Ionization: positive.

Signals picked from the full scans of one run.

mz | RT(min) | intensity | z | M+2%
647.644 | 15.68 | 1.4e1 | - | -
486.518 | 15.68 | 1.2e1 | - | -
117.967 | 15.68 | 1.1e1 | - | -
354.942 | 15.68 | 1.1e1 | - | -
634.621 | 15.69 | 4.2e1 | - | -
565.559 | 15.69 | 3.1e1 | - | -
551.553 | 15.69 | 2.3e1 | - | -
656.624 | 15.69 | 2.2e1 | - | -
611.644 | 15.69 | 2.0e1 | - | -
542.564 | 15.69 | 1.8e1 | - | -
692.708 | 15.69 | 1.6e1 | - | -
102.097 | 15.69 | 1.0e1 | - | -
751.512 | 15.69 | 9.2e0 | - | -
740.679 | 15.69 | 8.1e0 | - | -
522.509 | 15.70 | 3.9e1 | - | -
142.991 | 15.70 | 2.3e1 | - | -
494.474 | 15.70 | 2.1e1 | - | -
686.661 | 15.70 | 1.9e1 | - | -
480.444 | 15.70 | 1.6e1 | - | -
486.499 | 15.70 | 9.1e0 | - | -
186.985 | 15.70 | 3.6e1 | - | -
630.602 | 15.70 | 3.3e1 | - | -
573.531 | 15.70 | 2.0e1 | - | -
273.266 | 15.70 | 2.0e1 | - | -
541.553 | 15.70 | 2.0e1 | - | -
527.537 | 15.70 | 1.7e1 | - | -
580.582 | 15.71 | 4.5e1 | - | -
568.576 | 15.71 | 4.3e1 | - | -
586.533 | 15.71 | 3.0e1 | - | -
759.504 | 15.71 | 2.6e1 | - | -
651.662 | 15.71 | 2.5e1 | - | -
607.609 | 15.71 | 2.5e1 | - | -
842.541 | 15.71 | 2.1e1 | - | -
584.613 | 15.71 | 1.6e1 | - | -
590.559 | 15.72 | 4.5e1 | - | -
508.501 | 15.72 | 3.5e1 | - | -
593.591 | 15.72 | 2.4e1 | - | -
509.497 | 15.72 | 2.2e1 | - | -
453.790 | 15.72 | 1.7e1 | - | -
514.546 | 15.72 | 1.1e1 | - | -
524.522 | 15.73 | 4.4e1 | - | -
145.963 | 15.73 | 3.7e1 | - | -
546.501 | 15.73 | 3.6e1 | - | -
703.689 | 15.73 | 1.5e1 | - | -
648.646 | 15.74 | 3.6e1 | - | -
638.655 | 15.74 | 3.1e1 | - | -
284.918 | 15.75 | 3.4e1 | - | -
520.489 | 15.75 | 2.7e1 | - | -
625.638 | 15.75 | 1.8e1 | - | -
102.085 | 15.75 | 1.1e1 | - | -
686.672 | 15.75 | 2.4e1 | - | -
102.511 | 15.75 | 7.7e0 | - | -
568.584 | 15.76 | 4.7e1 | - | -
526.538 | 15.76 | 3.7e1 | - | -
616.591 | 15.76 | 3.0e1 | - | -
617.589 | 15.77 | 2.2e1 | - | -
537.537 | 15.77 | 1.7e1 | - | -
154.975 | 15.77 | 1.2e1 | - | -
109.524 | 15.77 | 1.1e1 | - | -
495.475 | 15.77 | 9.1e0 | - | -
117.962 | 15.77 | 9.1e0 | - | -
622.635 | 15.78 | 4.5e1 | - | -
660.645 | 15.78 | 3.4e1 | - | -
591.577 | 15.78 | 3.2e1 | - | -
498.518 | 15.78 | 2.6e1 | - | -
575.525 | 15.78 | 2.4e1 | - | -
525.524 | 15.78 | 2.2e1 | - | -
532.497 | 15.78 | 2.2e1 | - | -
763.423 | 15.78 | 1.3e1 | - | -
136.029 | 15.78 | 1.1e1 | - | -
397.220 | 15.79 | 4.7e1 | - | -
568.593 | 15.79 | 4.6e1 | - | -
628.587 | 15.79 | 2.4e1 | - | -
569.568 | 15.79 | 2.1e1 | - | -
666.698 | 15.79 | 1.9e1 | - | -
136.024 | 15.79 | 1.3e1 | - | -
682.638 | 15.79 | 1.2e1 | - | -
102.095 | 15.79 | 1.1e1 | - | -
179.001 | 15.79 | 7.1e0 | - | -
636.647 | 15.80 | 4.3e1 | - | -
548.528 | 15.80 | 4.1e1 | - | -
484.485 | 15.80 | 2.5e1 | 1 | -
561.513 | 15.80 | 1.9e1 | - | -
507.477 | 15.80 | 1.0e1 | - | -
636.633 | 15.81 | 4.6e1 | - | -
624.642 | 15.81 | 4.3e1 | - | -
510.511 | 15.81 | 3.6e1 | - | -
635.629 | 15.81 | 3.0e1 | - | -
567.578 | 15.81 | 2.9e1 | - | -
553.558 | 15.81 | 2.9e1 | - | -
678.676 | 15.81 | 2.8e1 | - | -
645.607 | 15.81 | 1.9e1 | - | -
241.892 | 15.81 | 1.8e1 | - | -
518.469 | 15.81 | 1.8e1 | - | -
612.545 | 15.81 | 1.7e1 | - | -
509.494 | 15.81 | 1.4e1 | - | -
593.579 | 15.81 | 3.1e1 | - | -
145.959 | 15.81 | 2.7e1 | - | -
621.615 | 15.81 | 2.5e1 | - | -
692.698 | 15.81 | 2.3e1 | - | -
647.610 | 15.81 | 2.3e1 | - | -
598.630 | 15.81 | 2.1e1 | - | -
714.680 | 15.81 | 1.7e1 | - | -
110.521 | 15.81 | 9.1e0 | - | -
124.089 | 15.81 | 7.1e0 | - | -
496.488 | 15.82 | 2.5e1 | - | -
694.706 | 15.82 | 1.5e1 | - | -
302.908 | 15.82 | 1.3e1 | - | -
569.591 | 15.83 | 2.2e1 | - | -
668.623 | 15.83 | 1.2e1 | - | -
632.612 | 15.84 | 4.2e1 | - | -
662.654 | 15.84 | 3.6e1 | - | -
525.514 | 15.84 | 1.9e1 | - | -
675.662 | 15.84 | 1.7e1 | - | -
508.486 | 15.85 | 3.0e1 | - | -
586.535 | 15.85 | 3.0e1 | - | -
688.665 | 15.85 | 2.5e1 | - | -
541.546 | 15.85 | 2.3e1 | - | -
533.492 | 15.85 | 1.6e1 | - | -
105.960 | 15.85 | 1.1e1 | - | -
715.705 | 15.85 | 8.1e0 | - | -
644.618 | 15.86 | 3.2e1 | - | -
498.522 | 15.86 | 2.6e1 | - | -
696.659 | 15.86 | 1.5e1 | - | -
691.696 | 15.86 | 1.4e1 | - | -
171.152 | 15.86 | 7.1e0 | - | -
413.280 | 15.86 | 1.7e1 | - | -
643.615 | 15.86 | 1.2e1 | - | -
716.204 | 15.86 | 1.2e1 | - | -
504.469 | 15.86 | 9.1e0 | - | -
524.517 | 15.87 | 4.7e1 | - | -
646.632 | 15.87 | 4.2e1 | - | -
551.536 | 15.87 | 3.4e1 | - | -
587.536 | 15.87 | 2.0e1 | - | -
140.962 | 15.87 | 1.6e1 | - | -
101.966 | 15.87 | 6.8e0 | - | -
630.602 | 15.88 | 4.3e1 | - | -
581.582 | 15.88 | 3.2e1 | - | -
617.584 | 15.88 | 2.3e1 | - | -
384.355 | 15.88 | 1.8e1 | - | -
707.729 | 15.88 | 1.5e1 | - | -
143.965 | 15.89 | 4.7e1 | - | -
588.550 | 15.89 | 4.2e1 | - | -
602.562 | 15.89 | 4.1e1 | - | -
635.637 | 15.89 | 2.9e1 | - | -
549.514 | 15.89 | 2.2e1 | - | -
584.606 | 15.89 | 1.6e1 | - | -
163.997 | 15.89 | 8.1e0 | - | -
752.584 | 15.89 | 6.1e0 | - | -
548.519 | 15.90 | 4.2e1 | - | -
678.706 | 15.90 | 2.7e1 | - | -
612.663 | 15.90 | 1.8e1 | - | -
572.526 | 15.90 | 1.8e1 | - | -
665.683 | 15.90 | 1.5e1 | - | -
497.500 | 15.90 | 1.4e1 | - | -
675.641 | 15.90 | 1.3e1 | - | -
713.661 | 15.90 | 7.7e0 | - | -
650.645 | 15.91 | 3.6e1 | - | -
577.559 | 15.91 | 3.5e1 | - | -
591.568 | 15.91 | 3.4e1 | - | -
546.491 | 15.91 | 2.5e1 | - | -
705.689 | 15.91 | 1.5e1 | - | -
708.719 | 15.91 | 1.4e1 | - | -
622.622 | 15.92 | 4.5e1 | - | -
616.584 | 15.92 | 3.9e1 | - | -
658.620 | 15.92 | 2.7e1 | - | -
563.545 | 15.92 | 2.4e1 | - | -
612.544 | 15.92 | 2.2e1 | - | -
115.967 | 15.92 | 2.0e1 | - | -
647.619 | 15.92 | 1.9e1 | - | -
518.477 | 15.92 | 1.5e1 | - | -
652.673 | 15.92 | 3.6e1 | - | -
100.018 | 15.92 | 2.2e1 | - | -
545.481 | 15.92 | 1.6e1 | - | -
528.541 | 15.92 | 1.3e1 | - | -
102.078 | 15.92 | 9.1e0 | - | -
662.664 | 15.93 | 4.5e1 | - | -
609.617 | 15.93 | 3.4e1 | - | -
600.551 | 15.93 | 3.2e1 | - | -
553.556 | 15.93 | 2.9e1 | - | -
245.886 | 15.93 | 2.6e1 | - | -
539.541 | 15.93 | 2.3e1 | - | -
686.663 | 15.93 | 2.2e1 | - | -
101.013 | 15.93 | 2.1e1 | - | -
182.195 | 15.93 | 2.1e1 | - | -
511.486 | 15.93 | 1.9e1 | - | -
700.677 | 15.93 | 1.8e1 | - | -
113.969 | 15.93 | 1.7e1 | - | -
679.681 | 15.93 | 1.7e1 | - | -
668.650 | 15.93 | 1.7e1 | - | -
636.631 | 15.94 | 4.3e1 | - | -
520.491 | 15.94 | 2.6e1 | - | -
570.595 | 15.94 | 2.4e1 | - | -
542.567 | 15.94 | 2.2e1 | - | -
532.510 | 15.94 | 1.9e1 | - | -
715.195 | 15.94 | 1.9e1 | - | -
526.540 | 15.95 | 3.9e1 | 1 | -
533.503 | 15.95 | 1.7e1 | - | -
413.268 | 15.95 | 1.6e1 | - | -
407.334 | 15.95 | 1.2e1 | - | -
507.476 | 15.95 | 1.1e1 | - | -
639.158 | 15.95 | 9.1e0 | - | -
109.523 | 15.95 | 7.1e0 | - | -
243.888 | 15.96 | 3.8e1 | - | -
607.601 | 15.96 | 3.3e1 | - | -
534.504 | 15.96 | 3.2e1 | - | -
690.689 | 15.96 | 2.4e1 | - | -
482.484 | 15.96 | 2.2e1 | - | -
273.171 | 15.96 | 2.1e1 | - | -
542.556 | 15.96 | 1.7e1 | - | -
384.360 | 15.96 | 1.6e1 | - | -
483.464 | 15.96 | 1.1e1 | - | -
496.482 | 15.97 | 3.3e1 | - | -
391.296 | 15.97 | 1.6e1 | - | -
114.017 | 15.97 | 1.4e1 | - | -
500.527 | 15.97 | 1.2e1 | - | -
720.710 | 15.97 | 1.1e1 | - | -
223.992 | 15.97 | 4.4e1 | - | -
602.574 | 15.97 | 4.1e1 | - | -
141.989 | 15.97 | 3.4e1 | - | -
644.606 | 15.97 | 3.1e1 | 1 | -
672.637 | 15.97 | 2.6e1 | - | -
666.678 | 15.97 | 2.6e1 | - | -
575.522 | 15.97 | 2.5e1 | - | -
674.645 | 15.97 | 2.3e1 | - | -
100.960 | 15.97 | 1.1e1 | - | -
365.118 | 15.97 | 8.0e0 | - | -
688.664 | 15.98 | 2.7e1 | - | -
100.013 | 15.98 | 2.4e1 | - | -
647.632 | 15.98 | 2.0e1 | - | -
691.687 | 15.98 | 1.7e1 | - | -
712.642 | 15.98 | 1.5e1 | - | -
522.507 | 15.99 | 3.4e1 | - | -
406.340 | 15.99 | 2.9e1 | - | -
605.577 | 15.99 | 2.9e1 | - | -
569.578 | 15.99 | 2.6e1 | - | -
556.586 | 15.99 | 2.5e1 | - | -
140.965 | 15.99 | 1.6e1 | - | -
632.607 | 16.00 | 4.4e1 | - | -
567.570 | 16.00 | 3.5e1 | - | -
637.639 | 16.00 | 2.9e1 | - | -
546.507 | 16.00 | 2.6e1 | - | -
651.667 | 16.00 | 2.1e1 | - | -
596.620 | 16.01 | 4.5e1 | - | -
111.522 | 16.01 | 4.1e1 | - | -
245.891 | 16.01 | 2.1e1 | - | -
541.564 | 16.01 | 1.9e1 | - | -
399.305 | 16.01 | 1.0e1 | - | -
301.166 | 16.01 | 9.1e0 | - | -
441.351 | 16.01 | 8.1e0 | - | -
510.508 | 16.02 | 4.0e1 | - | -
715.211 | 16.02 | 2.2e1 | - | -
293.293 | 16.02 | 4.4e1 | - | -
588.555 | 16.02 | 4.3e1 | - | -
512.522 | 16.02 | 4.1e1 | - | -
660.654 | 16.02 | 3.7e1 | 1 | -
706.718 | 16.02 | 2.6e1 | - | -
572.516 | 16.02 | 2.0e1 | - | -
665.694 | 16.02 | 1.9e1 | - | -
643.599 | 16.02 | 1.7e1 | - | -
165.995 | 16.02 | 1.2e1 | - | -
101.509 | 16.02 | 1.2e1 | - | -
666.700 | 16.03 | 3.2e1 | - | -
644.627 | 16.03 | 3.1e1 | - | -
577.564 | 16.03 | 3.0e1 | - | -
413.266 | 16.03 | 1.4e1 | - | -
671.652 | 16.03 | 1.4e1 | - | -
540.555 | 16.04 | 4.7e1 | - | -
524.524 | 16.04 | 4.7e1 | - | -
628.584 | 16.04 | 2.6e1 | - | -
621.615 | 16.04 | 2.6e1 | - | -
223.995 | 16.04 | 2.5e1 | - | -
647.625 | 16.04 | 2.3e1 | - | -
186.982 | 16.04 | 2.2e1 | - | -
339.353 | 16.04 | 1.8e1 | - | -
722.757 | 16.04 | 1.5e1 | - | -
527.540 | 16.04 | 1.5e1 | - | -
229.146 | 16.04 | 1.4e1 | - | -
384.352 | 16.04 | 1.3e1 | - | -
507.461 | 16.04 | 1.3e1 | - | -
112.518 | 16.05 | 2.8e1 | - | -
542.560 | 16.05 | 2.1e1 | - | -
657.608 | 16.05 | 1.7e1 | - | -
511.503 | 16.05 | 1.5e1 | - | -
691.707 | 16.05 | 1.4e1 | - | -
170.103 | 16.05 | 1.2e1 | - | -
466.427 | 16.05 | 1.0e1 | - | -
243.895 | 16.06 | 3.6e1 | - | -
639.648 | 16.06 | 1.7e1 | - | -
682.630 | 16.06 | 1.4e1 | - | -
587.525 | 16.06 | 1.4e1 | - | -
648.647 | 16.07 | 4.1e1 | 1 | -
672.647 | 16.07 | 3.3e1 | - | -
637.642 | 16.07 | 2.7e1 | - | -
494.486 | 16.07 | 1.4e1 | - | -
733.741 | 16.07 | 1.2e1 | - | -
493.465 | 16.07 | 1.0e1 | - | -
631.613 | 16.08 | 1.9e1 | - | -
667.686 | 16.08 | 1.8e1 | - | -
547.514 | 16.08 | 1.6e1 | - | -
545.491 | 16.08 | 1.5e1 | - | -
593.587 | 16.08 | 3.4e1 | - | -
635.630 | 16.08 | 2.8e1 | - | -
509.484 | 16.08 | 1.7e1 | - | -
115.971 | 16.08 | 1.4e1 | - | -
730.718 | 16.08 | 1.4e1 | - | -
627.568 | 16.08 | 1.2e1 | - | -
137.970 | 16.08 | 1.0e1 | - | -
146.984 | 16.09 | 3.7e1 | - | -
555.573 | 16.09 | 2.7e1 | - | -
182.193 | 16.09 | 2.2e1 | - | -
670.643 | 16.09 | 2.0e1 | - | -
284.914 | 16.09 | 2.0e1 | - | -
114.017 | 16.09 | 6.1e0 | - | -
676.673 | 16.10 | 3.3e1 | - | -
553.560 | 16.10 | 3.2e1 | - | -
674.660 | 16.10 | 3.1e1 | - | -
539.545 | 16.10 | 3.0e1 | - | -
638.682 | 16.10 | 2.8e1 | - | -
617.578 | 16.10 | 1.9e1 | - | -
542.569 | 16.10 | 1.8e1 | - | -
641.545 | 16.10 | 1.1e1 | - | -
165.997 | 16.10 | 1.1e1 | - | -
630.597 | 16.11 | 4.0e1 | - | -
111.523 | 16.11 | 3.6e1 | - | -
577.548 | 16.11 | 2.7e1 | - | -
113.971 | 16.11 | 1.8e1 | - | -
705.721 | 16.11 | 1.4e1 | - | -
653.684 | 16.11 | 1.4e1 | - | -
576.561 | 16.12 | 4.4e1 | - | -
540.563 | 16.12 | 3.6e1 | - | -
645.626 | 16.12 | 3.0e1 | - | -
534.510 | 16.12 | 2.8e1 | - | -
113.020 | 16.12 | 1.6e1 | - | -
659.629 | 16.12 | 1.3e1 | - | -
365.112 | 16.12 | 1.1e1 | - | -
183.974 | 16.12 | 1.0e1 | - | -
157.091 | 16.12 | 9.1e0 | - | -
646.627 | 16.13 | 4.2e1 | - | -
565.558 | 16.13 | 3.8e1 | - | -
510.512 | 16.13 | 3.8e1 | - | -
602.580 | 16.13 | 3.6e1 | - | -
603.567 | 16.13 | 2.5e1 | - | -
651.652 | 16.13 | 2.0e1 | - | -
533.494 | 16.13 | 1.9e1 | - | -
518.471 | 16.13 | 1.7e1 | - | -
391.294 | 16.13 | 1.4e1 | - | -
556.483 | 16.13 | 1.1e1 | - | -
597.504 | 16.13 | 1.1e1 | - | -
579.579 | 16.13 | 3.5e1 | - | -
223.994 | 16.13 | 3.3e1 | - | -
528.557 | 16.13 | 2.4e1 | - | -
623.648 | 16.13 | 2.2e1 | - | -
470.479 | 16.13 | 1.3e1 | - | -
481.436 | 16.13 | 7.2e0 | - | -
664.682 | 16.14 | 3.5e1 | - | -
595.601 | 16.14 | 3.1e1 | - | -
273.175 | 16.14 | 2.2e1 | - | -
171.152 | 16.14 | 1.5e1 | - | -
691.685 | 16.14 | 1.5e1 | - | -
142.993 | 16.14 | 1.4e1 | - | -
514.545 | 16.15 | 1.4e1 | - | -
548.516 | 16.16 | 3.7e1 | - | -
638.653 | 16.16 | 3.3e1 | - | -
243.888 | 16.16 | 3.1e1 | - | -
508.492 | 16.16 | 2.5e1 | - | -
110.022 | 16.17 | 2.8e1 | - | -
563.533 | 16.17 | 2.8e1 | - | -
542.562 | 16.17 | 2.1e1 | - | -
284.921 | 16.17 | 1.6e1 | - | -
290.213 | 16.17 | 1.3e1 | - | -
384.355 | 16.17 | 1.1e1 | - | -
114.020 | 16.17 | 6.5e0 | - | -
670.629 | 16.18 | 3.1e1 | - | -
102.128 | 16.18 | 2.7e1 | - | -
186.988 | 16.18 | 1.7e1 | - | -
703.682 | 16.18 | 1.0e1 | - | -
600.554 | 16.19 | 2.0e1 | - | -
677.665 | 16.19 | 1.9e1 | - | -
659.641 | 16.19 | 1.7e1 | - | -
662.657 | 16.19 | 3.9e1 | - | -
243.898 | 16.19 | 3.5e1 | - | -
689.645 | 16.19 | 2.0e1 | - | -
547.508 | 16.19 | 1.8e1 | - | -
928.243 | 16.19 | 1.5e1 | - | -
526.534 | 16.20 | 4.6e1 | - | -
581.582 | 16.20 | 3.8e1 | - | -
704.696 | 16.20 | 2.7e1 | - | -
619.611 | 16.20 | 2.4e1 | - | -
217.107 | 16.20 | 1.3e1 | - | -
571.601 | 16.20 | 1.1e1 | - | -
519.459 | 16.20 | 1.0e1 | - | -
713.650 | 16.20 | 9.1e0 | - | -
674.666 | 16.21 | 3.2e1 | 1 | -
512.533 | 16.21 | 2.6e1 | - | -
546.502 | 16.21 | 2.6e1 | - | -
551.537 | 16.21 | 2.5e1 | - | -
105.960 | 16.21 | 1.3e1 | - | -
113.967 | 16.21 | 1.1e1 | - | -
567.568 | 16.22 | 3.1e1 | - | -
